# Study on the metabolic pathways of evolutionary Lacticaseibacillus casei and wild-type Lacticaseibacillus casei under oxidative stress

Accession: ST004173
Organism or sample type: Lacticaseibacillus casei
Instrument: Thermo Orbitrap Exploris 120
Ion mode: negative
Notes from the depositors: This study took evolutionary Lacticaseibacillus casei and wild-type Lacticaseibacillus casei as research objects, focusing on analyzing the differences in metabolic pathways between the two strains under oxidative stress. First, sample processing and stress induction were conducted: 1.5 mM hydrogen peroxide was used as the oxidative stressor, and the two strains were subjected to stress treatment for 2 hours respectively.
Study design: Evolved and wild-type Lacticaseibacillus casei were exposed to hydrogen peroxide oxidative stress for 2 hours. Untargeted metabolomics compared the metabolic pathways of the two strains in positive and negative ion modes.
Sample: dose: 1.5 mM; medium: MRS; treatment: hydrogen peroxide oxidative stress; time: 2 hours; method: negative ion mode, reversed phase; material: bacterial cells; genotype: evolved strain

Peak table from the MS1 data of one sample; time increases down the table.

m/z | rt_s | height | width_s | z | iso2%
670.205 | 42 | 8.1e5 | 3 | - | -
393.152 | 42 | 7.7e5 | 1 | - | -
337.126 | 42 | 7.6e5 | 2 | - | -
316.098 | 42 | 7.4e5 | 1 | - | -
413.179 | 42 | 7.3e5 | 1 | - | -
531.206 | 42 | 7.2e5 | 2 | - | -
381.115 | 42 | 7.2e5 | 2 | - | -
542.149 | 42 | 6.9e5 | 2 | - | -
448.169 | 42 | 6.8e5 | 2 | - | -
618.147 | 42 | 6.8e5 | 2 | - | -
432.174 | 42 | 6.5e5 | 3 | - | -
489.197 | 42 | 6.4e5 | 2 | - | -
391.147 | 42 | 6.3e5 | 2 | - | -
530.222 | 42 | 6.1e5 | 1 | - | -
702.307 | 42 | 6.1e5 | 1 | - | -
490.179 | 42 | 6.1e5 | 1 | - | -
365.157 | 42 | 5.9e5 | 2 | - | -
422.142 | 42 | 5.7e5 | 2 | - | -
183.007 | 42 | 5.6e5 | 1 | - | -
452.154 | 42 | 5.5e5 | 1 | - | -
476.164 | 42 | 5.1e5 | 1 | - | -
150.042 | 42 | 4.9e5 | 1 | - | -
379.136 | 42 | 4.9e5 | 2 | - | -
377.123 | 42 | 4.8e5 | 1 | - | -
348.141 | 42 | 4.5e5 | 1 | - | -
331.163 | 42 | 4.5e5 | 2 | - | -
258.110 | 42 | 4.4e5 | 2 | - | -
484.141 | 42 | 4.3e5 | 2 | - | -
505.191 | 42 | 4.3e5 | 2 | - | -
245.114 | 42 | 3.4e6 | 2 | 1 | -
171.041 | 42 | 2.9e6 | 2 | - | -
262.093 | 42 | 2.8e6 | 2 | - | -
173.057 | 42 | 2.7e6 | 2 | - | -
386.168 | 42 | 2.2e6 | 2 | - | -
444.174 | 42 | 2.0e6 | 2 | - | -
284.137 | 42 | 2.0e6 | 2 | - | -
260.125 | 42 | 2.0e6 | 2 | - | -
520.172 | 42 | 1.8e6 | 2 | 1 | -
134.047 | 42 | 1.8e6 | 2 | - | -
190.036 | 42 | 1.8e6 | 2 | - | -
299.136 | 42 | 1.7e6 | 2 | - | -
341.147 | 42 | 1.7e6 | 2 | - | -
188.093 | 42 | 1.6e6 | 2 | - | -
443.190 | 42 | 1.5e6 | 2 | - | -
558.217 | 42 | 1.5e6 | 2 | - | -
229.083 | 42 | 1.5e6 | 2 | - | -
255.072 | 42 | 1.3e6 | 4 | - | -
272.089 | 42 | 1.3e6 | 2 | - | -
345.141 | 42 | 1.3e6 | 2 | - | -
173.093 | 42 | 1.2e6 | 2 | - | -
244.130 | 42 | 1.2e6 | 2 | - | -
318.131 | 42 | 1.1e6 | 2 | - | -
359.157 | 42 | 1.1e6 | 2 | - | -
187.109 | 42 | 1.1e6 | 2 | - | -
458.188 | 42 | 1.1e6 | 2 | - | -
329.147 | 42 | 1.1e6 | 2 | - | -
217.119 | 42 | 1.1e6 | 2 | - | -
351.106 | 42 | 1.0e6 | 3 | - | -
513.125 | 42 | 1.0e6 | 2 | - | -
517.190 | 42 | 1.0e6 | 2 | - | -
474.184 | 42 | 9.9e5 | 2 | - | -
556.237 | 42 | 9.8e5 | 2 | - | -
519.207 | 42 | 9.8e5 | 2 | - | -
287.136 | 42 | 8.8e5 | 2 | - | -
351.141 | 42 | 8.6e5 | 2 | - | -
488.200 | 42 | 8.6e5 | 2 | - | -
242.115 | 42 | 8.4e5 | 5 | - | -
313.045 | 42 | 8.4e5 | 2 | - | -
484.217 | 42 | 8.1e5 | 2 | - | -
439.124 | 42 | 8.1e5 | 1 | - | -
290.136 | 42 | 8.0e5 | 1 | - | -
185.093 | 42 | 8.0e5 | 3 | - | -
446.153 | 42 | 7.8e5 | 2 | - | -
332.147 | 42 | 7.6e5 | 2 | - | -
375.152 | 42 | 7.4e5 | 1 | - | -
370.173 | 42 | 7.3e5 | 2 | - | -
491.163 | 42 | 7.3e5 | 2 | - | -
618.238 | 42 | 7.0e5 | 1 | - | -
325.089 | 42 | 7.0e5 | 2 | - | -
395.131 | 42 | 6.9e5 | 2 | - | -
349.125 | 42 | 6.8e5 | 2 | - | -
343.126 | 42 | 6.8e5 | 2 | - | -
378.152 | 42 | 6.7e5 | 2 | - | -
226.083 | 42 | 6.2e5 | 1 | - | -
340.056 | 42 | 6.1e5 | 2 | - | -
403.147 | 42 | 6.1e5 | 2 | - | -
600.228 | 42 | 5.7e5 | 1 | - | -
685.280 | 42 | 5.7e5 | 2 | - | -
229.047 | 42 | 5.7e5 | 2 | - | -
347.040 | 42 | 5.7e5 | 2 | - | -
167.021 | 42 | 5.5e5 | 1 | - | -
445.206 | 42 | 5.5e5 | 2 | - | -
330.061 | 42 | 5.3e5 | 2 | - | -
199.038 | 42 | 5.2e5 | 2 | - | -
201.088 | 42 | 4.9e5 | 3 | - | -
533.185 | 42 | 4.8e5 | 2 | - | -
292.104 | 42 | 4.8e5 | 2 | - | -
343.090 | 42 | 4.7e5 | 2 | - | -
416.178 | 42 | 4.7e5 | 1 | - | -
799.326 | 42 | 4.7e5 | 1 | - | -
343.162 | 42 | 4.5e5 | 3 | - | -
313.152 | 42 | 4.5e5 | 5 | - | -
408.162 | 42 | 4.3e5 | 2 | - | -
485.200 | 42 | 4.1e5 | 1 | - | -
654.211 | 42 | 4.1e5 | 2 | - | -
305.018 | 43 | 3.0e6 | 3 | - | -
256.094 | 43 | 2.9e6 | 2 | - | -
102.020 | 43 | 2.6e6 | 3 | - | -
428.179 | 43 | 2.2e6 | 2 | 1 | -
116.072 | 43 | 1.8e6 | 2 | - | -
144.030 | 43 | 1.8e6 | 3 | - | -
341.120 | 43 | 1.6e6 | 2 | - | -
115.004 | 43 | 1.4e6 | 3 | - | -
515.211 | 43 | 1.3e6 | 1 | - | -
197.013 | 43 | 1.3e6 | 2 | - | -
299.099 | 43 | 1.2e6 | 2 | - | -
687.258 | 43 | 1.1e6 | 2 | - | -
470.188 | 43 | 9.7e5 | 2 | - | -
187.073 | 43 | 9.6e5 | 2 | - | -
251.077 | 43 | 9.0e5 | 2 | - | -
374.168 | 43 | 9.0e5 | 2 | - | -
163.061 | 43 | 8.3e5 | 2 | - | -
192.034 | 43 | 8.3e5 | 2 | - | -
412.183 | 43 | 8.1e5 | 2 | - | -
575.232 | 43 | 7.3e5 | 2 | - | -
324.094 | 43 | 7.1e5 | 2 | - | -
499.216 | 43 | 6.6e5 | 2 | - | -
184.073 | 43 | 6.4e5 | 2 | - | -
268.142 | 43 | 6.2e5 | 2 | - | -
540.243 | 43 | 6.0e5 | 2 | - | -
204.051 | 43 | 5.9e5 | 3 | - | -
201.027 | 43 | 5.9e5 | 1 | - | -
245.078 | 43 | 5.8e5 | 3 | - | -
126.020 | 43 | 5.5e5 | 3 | - | -
765.391 | 43 | 5.4e5 | 1 | - | -
526.152 | 43 | 5.3e5 | 2 | - | -
597.263 | 43 | 5.2e5 | 1 | - | -
521.211 | 43 | 5.0e5 | 2 | - | -
629.254 | 43 | 5.0e5 | 1 | - | -
199.073 | 43 | 4.9e5 | 2 | - | -
614.243 | 43 | 4.8e5 | 1 | - | -
540.171 | 43 | 4.8e5 | 3 | - | -
384.153 | 43 | 4.5e5 | 1 | - | -
331.199 | 43 | 4.4e5 | 2 | - | -
296.099 | 43 | 4.3e5 | 4 | - | -
98.025 | 43 | 4.3e5 | 5 | - | -
232.046 | 43 | 4.2e5 | 4 | - | -
176.056 | 43 | 4.2e5 | 4 | - | -
160.025 | 43 | 1.5e6 | 3 | - | -
414.044 | 43 | 4.1e5 | 1 | - | -
112.986 | 43 | 3.3e6 | 2 | - | -
242.052 | 43 | 2.5e6 | 5 | - | -
160.062 | 43 | 2.0e6 | 3 | - | -
116.035 | 43 | 1.2e6 | 4 | - | -
173.104 | 43 | 1.0e6 | 4 | - | -
711.220 | 43 | 4.6e5 | 4 | - | -
275.071 | 43 | 4.6e5 | 3 | - | -
164.957 | 44 | 2.8e6 | 3 | - | -
290.088 | 44 | 2.1e6 | 3 | - | -
125.001 | 44 | 1.2e6 | 6 | - | -
102.957 | 44 | 8.8e5 | 3 | - | -
302.101 | 44 | 8.8e5 | 3 | - | -
128.960 | 44 | 8.2e5 | 2 | - | -
147.049 | 44 | 7.7e5 | 3 | - | -
131.046 | 44 | 7.0e5 | 4 | - | -
180.931 | 44 | 6.6e5 | 3 | - | -
326.109 | 44 | 5.1e5 | 3 | - | -
206.049 | 44 | 4.5e5 | 3 | - | -
231.062 | 44 | 4.2e5 | 4 | - | -
216.928 | 44 | 2.6e6 | 3 | - | -
314.906 | 44 | 1.0e6 | 3 | - | -
344.102 | 44 | 4.9e5 | 3 | - | -
302.136 | 44 | 4.9e5 | 3 | - | -
238.901 | 44 | 9.3e5 | 3 | - | -
266.005 | 44 | 8.7e5 | 2 | - | -
154.919 | 44 | 7.1e5 | 3 | - | -
305.064 | 44 | 6.8e5 | 3 | - | -
283.024 | 44 | 5.2e5 | 3 | - | -
412.966 | 44 | 4.7e5 | 3 | - | -
164.039 | 44 | 4.7e5 | 5 | - | -
396.994 | 45 | 1.3e6 | 3 | - | -
283.034 | 45 | 7.9e5 | 4 | - | -
186.929 | 45 | 6.3e5 | 3 | - | -
298.114 | 45 | 5.8e5 | 3 | - | -
292.923 | 45 | 5.8e5 | 4 | - | -
243.062 | 45 | 2.6e6 | 11 | - | -
336.879 | 45 | 1.1e6 | 3 | - | -
386.130 | 45 | 9.2e5 | 4 | - | -
180.921 | 45 | 7.2e5 | 5 | - | -
399.046 | 45 | 7.0e5 | 4 | - | -
614.998 | 45 | 5.1e5 | 2 | - | -
284.099 | 45 | 5.0e5 | 4 | - | -
232.893 | 45 | 3.0e6 | 3 | - | -
352.842 | 45 | 1.5e6 | 3 | - | -
265.995 | 45 | 1.1e6 | 3 | - | -
238.892 | 45 | 1.1e6 | 4 | - | -
330.870 | 45 | 9.5e5 | 3 | - | -
352.853 | 45 | 7.1e5 | 3 | - | -
315.001 | 45 | 4.2e5 | 2 | - | -
82.954 | 45 | 4.2e5 | 4 | - | -
314.896 | 45 | 3.3e6 | 3 | - | -
336.868 | 45 | 2.2e6 | 3 | - | -
338.989 | 45 | 1.7e6 | 6 | - | -
438.091 | 45 | 1.5e6 | 3 | - | -
341.909 | 45 | 1.3e6 | 4 | - | -
218.915 | 45 | 1.2e6 | 3 | - | -
304.034 | 45 | 6.1e5 | 3 | - | -
304.982 | 45 | 5.3e5 | 4 | - | -
599.025 | 45 | 5.1e5 | 3 | - | -
379.069 | 46 | 2.5e6 | 3 | 1 | -
369.038 | 46 | 1.6e6 | 4 | - | -
601.130 | 46 | 1.4e6 | 4 | 1 | -
426.022 | 46 | 1.3e6 | 7 | - | -
293.019 | 46 | 1.1e6 | 3 | - | -
279.038 | 46 | 1.1e6 | 5 | - | -
763.184 | 46 | 1.1e6 | 4 | 1 | -
316.739 | 46 | 8.6e5 | 3 | - | -
198.909 | 46 | 6.5e5 | 4 | - | -
406.065 | 46 | 4.3e5 | 4 | - | -
218.905 | 46 | 2.4e6 | 4 | - | -
341.029 | 46 | 2.1e6 | 5 | 1 | -
336.858 | 46 | 1.9e6 | 4 | - | -
395.064 | 46 | 6.5e5 | 3 | - | -
444.023 | 46 | 6.4e5 | 5 | - | -
97.964 | 46 | 5.3e5 | 4 | - | -
356.989 | 46 | 4.2e5 | 4 | - | -
254.982 | 46 | 4.2e5 | 4 | - | -
281.969 | 46 | 4.1e5 | 2 | - | -
352.831 | 46 | 1.5e6 | 3 | - | -
378.072 | 46 | 9.2e5 | 4 | - | -
341.040 | 46 | 5.0e5 | 7 | - | -
196.923 | 46 | 2.3e6 | 4 | - | -
314.877 | 46 | 1.7e6 | 3 | - | -
234.880 | 46 | 8.2e5 | 4 | - | -
196.932 | 46 | 8.2e5 | 4 | - | -
195.927 | 46 | 5.8e5 | 2 | - | -
79.957 | 46 | 5.6e5 | 5 | - | -
346.813 | 46 | 5.1e5 | 5 | - | -
328.940 | 46 | 4.5e5 | 4 | - | -
318.737 | 46 | 4.4e5 | 2 | - | -
279.908 | 46 | 4.1e5 | 7 | - | -
98.964 | 47 | 2.7e6 | 6 | - | -
310.979 | 47 | 1.9e6 | 6 | - | -
314.886 | 47 | 1.1e6 | 3 | - | -
439.876 | 47 | 7.8e5 | 4 | - | -
332.951 | 47 | 6.5e5 | 6 | - | -
446.892 | 47 | 6.2e5 | 4 | - | -
463.099 | 47 | 5.5e5 | 6 | - | -
217.909 | 47 | 5.3e5 | 4 | - | -
365.053 | 47 | 4.7e5 | 3 | - | -
88.012 | 47 | 4.6e5 | 6 | - | -
174.041 | 47 | 7.1e5 | 7 | - | -
420.012 | 47 | 4.7e5 | 6 | - | -
210.992 | 47 | 4.5e5 | 6 | - | -
85.029 | 47 | 1.1e6 | 5 | - | -
121.030 | 47 | 5.8e5 | 10 | - | -
73.029 | 47 | 5.1e5 | 12 | - | -
253.998 | 47 | 4.5e5 | 7 | - | -
97.959 | 48 | 2.5e6 | 6 | - | -
341.897 | 48 | 1.5e6 | 6 | - | -
430.918 | 48 | 9.5e5 | 3 | - | -
175.933 | 48 | 7.2e5 | 6 | - | -
538.083 | 48 | 4.6e5 | 5 | - | -
326.943 | 48 | 3.5e6 | 5 | - | -
435.958 | 48 | 1.8e6 | 5 | 1 | -
408.946 | 48 | 7.6e5 | 3 | - | -
533.928 | 48 | 7.1e5 | 4 | 1 | -
330.851 | 48 | 6.0e5 | 4 | - | -
346.824 | 48 | 5.2e5 | 6 | - | -
245.947 | 48 | 4.1e5 | 6 | - | -
130.999 | 48 | 8.4e5 | 6 | - | -
342.906 | 48 | 7.3e5 | 5 | - | -
440.874 | 48 | 5.5e5 | 3 | - | -
540.950 | 48 | 5.3e5 | 4 | - | -
91.004 | 48 | 1.6e6 | 13 | - | -
515.056 | 49 | 3.5e6 | 3 | 1 | -
96.964 | 49 | 1.6e6 | 5 | - | -
248.979 | 49 | 6.2e5 | 8 | - | -
406.032 | 49 | 5.0e5 | 5 | - | -
96.957 | 49 | 1.3e6 | 3 | - | -
96.965 | 49 | 6.3e5 | 3 | - | -
289.937 | 49 | 3.0e6 | 9 | 1 | -
289.068 | 49 | 9.2e5 | 6 | - | -
213.002 | 49 | 8.3e5 | 5 | - | -
485.081 | 49 | 4.5e5 | 3 | - | -
405.029 | 50 | 2.9e6 | 5 | - | -
147.030 | 50 | 1.8e6 | 5 | - | -
196.885 | 50 | 1.0e6 | 12 | - | -
85.029 | 50 | 9.8e5 | 4 | - | -
268.013 | 50 | 4.6e5 | 6 | - | -
279.029 | 50 | 1.4e6 | 4 | - | -
259.007 | 50 | 5.6e5 | 5 | - | -
241.083 | 50 | 4.1e5 | 6 | - | -
199.038 | 51 | 1.3e6 | 3 | - | -
333.963 | 51 | 4.8e5 | 3 | - | -
303.033 | 51 | 1.4e6 | 3 | - | -
144.030 | 51 | 9.3e5 | 4 | - | -
115.040 | 51 | 7.6e5 | 17 | - | -
151.026 | 51 | 5.1e5 | 3 | - | -
126.020 | 51 | 4.6e5 | 4 | - | -
289.037 | 51 | 4.2e5 | 3 | - | -
187.001 | 51 | 3.2e6 | 3 | - | -
224.948 | 51 | 9.6e5 | 3 | - | -
424.007 | 51 | 6.8e5 | 7 | - | -
342.119 | 51 | 5.1e5 | 1 | - | -
224.957 | 51 | 5.1e5 | 2 | - | -
290.944 | 51 | 4.1e5 | 3 | - | -
333.094 | 52 | 1.2e6 | 3 | - | -
187.042 | 52 | 1.1e6 | 3 | - | -
188.949 | 52 | 1.0e6 | 4 | - | -
240.911 | 52 | 8.3e5 | 4 | - | -
232.976 | 52 | 8.1e5 | 3 | - | -
282.029 | 52 | 7.3e5 | 3 | - | -
431.141 | 52 | 7.2e5 | 3 | - | -
263.009 | 52 | 4.5e5 | 3 | - | -
157.012 | 52 | 1.6e6 | 6 | - | -
208.983 | 52 | 1.5e6 | 3 | - | -
217.012 | 52 | 1.2e6 | 3 | - | -
565.048 | 52 | 7.8e5 | 5 | - | -
231.968 | 52 | 5.8e5 | 2 | - | -
172.986 | 52 | 4.6e5 | 5 | - | -
606.075 | 52 | 1.7e6 | 5 | 1 | -
96.957 | 52 | 8.0e5 | 3 | - | -
442.017 | 52 | 4.3e5 | 5 | - | -
307.034 | 53 | 9.7e5 | 3 | - | -
246.008 | 53 | 6.7e5 | 3 | - | -
146.983 | 53 | 4.5e5 | 3 | - | -
240.049 | 53 | 6.2e5 | 4 | - | -
89.030 | 53 | 5.3e5 | 2 | - | -
226.012 | 53 | 1.3e6 | 4 | - | -
247.994 | 53 | 5.3e5 | 4 | - | -
298.024 | 53 | 5.2e5 | 5 | - | -
384.985 | 53 | 8.1e5 | 6 | - | -
247.985 | 54 | 1.0e6 | 4 | - | -
402.995 | 54 | 8.6e5 | 10 | - | -
190.036 | 54 | 4.3e5 | 5 | - | -
316.115 | 54 | 4.3e5 | 3 | - | -
202.036 | 54 | 4.1e5 | 2 | - | -
198.937 | 54 | 4.1e5 | 4 | - | -
71.014 | 54 | 2.5e6 | 2 | - | -
315.131 | 54 | 6.3e5 | 3 | - | -
216.099 | 54 | 4.1e5 | 6 | - | -
196.023 | 54 | 6.0e5 | 4 | - | -
229.047 | 54 | 4.6e5 | 3 | - | -
113.025 | 55 | 3.0e6 | 2 | - | -
88.004 | 55 | 7.8e5 | 19 | - | -
100.004 | 55 | 5.1e5 | 7 | - | -
114.020 | 55 | 4.5e5 | 9 | - | -
72.993 | 55 | 1.0e6 | 7 | - | -
160.025 | 55 | 2.0e6 | 3 | 1 | -
420.010 | 55 | 1.8e6 | 2 | - | -
163.025 | 55 | 7.5e5 | 4 | - | -
112.999 | 55 | 7.1e5 | 17 | - | -
233.078 | 55 | 5.6e5 | 1 | - | -
390.032 | 55 | 4.7e5 | 1 | - | -
235.926 | 55 | 4.3e5 | 4 | - | -
217.083 | 56 | 2.9e6 | 1 | - | -
262.093 | 56 | 2.2e6 | 1 | - | -
526.120 | 56 | 9.9e5 | 1 | - | -
262.002 | 56 | 8.9e5 | 1 | - | -
361.137 | 56 | 8.5e5 | 1 | - | -
134.047 | 56 | 8.0e5 | 1 | - | -
145.014 | 56 | 6.2e5 | 1 | - | -
130.015 | 56 | 5.4e5 | 2 | - | -
116.035 | 56 | 1.3e6 | 2 | - | -
163.061 | 56 | 4.6e5 | 1 | - | -
310.969 | 56 | 1.9e6 | 1 | - | -
347.040 | 56 | 1.9e6 | 2 | - | -
278.125 | 56 | 1.7e6 | 2 | - | -
215.067 | 56 | 1.5e6 | 2 | - | -
185.057 | 57 | 3.5e6 | 3 | - | -
211.001 | 57 | 1.7e6 | 2 | - | -
539.067 | 57 | 1.5e6 | 1 | - | -
328.046 | 57 | 1.5e6 | 2 | - | -
174.041 | 57 | 1.4e6 | 3 | - | -
418.158 | 57 | 8.1e5 | 1 | - | -
629.054 | 57 | 3.4e6 | 1 | - | -
652.082 | 57 | 3.4e6 | 1 | - | -
238.003 | 57 | 2.9e6 | 2 | - | -
71.014 | 57 | 2.5e6 | 15 | - | -
652.196 | 57 | 1.6e6 | 2 | - | -
693.119 | 57 | 1.4e6 | 2 | - | -
522.088 | 57 | 1.2e6 | 2 | - | -
444.023 | 57 | 3.2e6 | 3 | - | -
668.077 | 57 | 3.0e6 | 2 | - | -
154.999 | 57 | 1.7e6 | 2 | - | -
513.124 | 57 | 1.7e6 | 2 | - | -
122.025 | 57 | 1.3e6 | 4 | - | -
383.047 | 57 | 1.1e6 | 2 | - | -
289.990 | 57 | 7.8e5 | 2 | - | -
725.109 | 57 | 1.8e6 | 1 | - | -
627.986 | 57 | 1.2e6 | 2 | - | -
251.077 | 57 | 1.1e6 | 3 | - | -
537.038 | 57 | 1.0e6 | 3 | - | -
135.031 | 57 | 1.0e6 | 2 | - | -
628.993 | 58 | 3.2e6 | 2 | - | -
256.094 | 58 | 1.4e6 | 3 | - | -
310.969 | 58 | 3.0e6 | 2 | - | -
426.964 | 58 | 1.3e6 | 3 | - | -
88.004 | 58 | 8.9e5 | 54 | - | -
